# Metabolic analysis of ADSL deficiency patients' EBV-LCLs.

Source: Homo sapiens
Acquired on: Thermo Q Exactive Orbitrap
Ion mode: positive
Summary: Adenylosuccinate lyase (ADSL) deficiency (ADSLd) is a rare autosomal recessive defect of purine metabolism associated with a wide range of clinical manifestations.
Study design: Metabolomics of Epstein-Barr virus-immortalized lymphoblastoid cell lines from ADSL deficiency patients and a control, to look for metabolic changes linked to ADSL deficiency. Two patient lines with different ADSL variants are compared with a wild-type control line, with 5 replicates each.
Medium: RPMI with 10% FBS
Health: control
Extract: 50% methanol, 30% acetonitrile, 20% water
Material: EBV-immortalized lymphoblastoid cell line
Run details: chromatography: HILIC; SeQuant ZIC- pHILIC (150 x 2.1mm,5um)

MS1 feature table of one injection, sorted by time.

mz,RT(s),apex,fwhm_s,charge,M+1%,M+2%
98.984,269,2.8e5,9,-,-,-
205.121,269,2.1e5,15,-,-,-
106.050,269,1.8e5,23,-,-,-
85.027,269,1.6e5,14,-,-,-
610.183,269,1.5e5,28,-,-,-
204.139,269,1.5e5,18,-,-,-
189.073,269,1.4e5,6,-,-,-
204.201,269,1.3e5,16,-,-,-
177.055,269,1.1e5,16,-,-,-
334.222,270,1.8e5,14,-,-,-
395.356,270,1.0e5,11,-,-,-
183.113,270,1.0e5,61,-,-,-
483.408,270,1.0e5,4,-,-,-
118.070,271,4.1e5,15,-,-,-
206.046,271,2.5e5,15,-,-,-
316.161,271,1.3e5,24,-,-,-
156.042,271,9.8e4,21,-,-,-
142.117,271,9.7e4,7,-,-,-
200.201,271,9.7e4,9,-,-,-
123.040,271,9.6e4,28,-,-,-
118.081,273,1.1e6,12,-,-,-
315.158,273,2.4e5,26,-,-,-
358.050,273,1.1e5,11,-,-,-
184.064,274,7.3e5,15,-,-,-
338.143,274,1.8e5,16,-,-,-
125.084,274,1.7e5,9,-,-,-
140.068,275,1.0e6,21,-,-,-
189.204,275,3.0e5,24,-,-,-
120.102,275,2.5e5,20,-,-,-
152.047,275,1.7e5,7,-,-,-
191.081,275,1.3e5,10,-,-,-
202.119,275,1.2e5,12,-,-,-
119.083,276,8.8e5,15,-,-,-
166.107,276,8.4e5,7,-,-,-
132.118,276,3.0e5,22,-,-,-
98.984,276,2.7e5,7,-,-,-
186.113,276,2.4e5,21,-,-,-
235.165,276,2.0e5,12,-,-,-
288.191,276,1.9e5,7,-,-,-
174.112,276,1.5e5,6,-,-,-
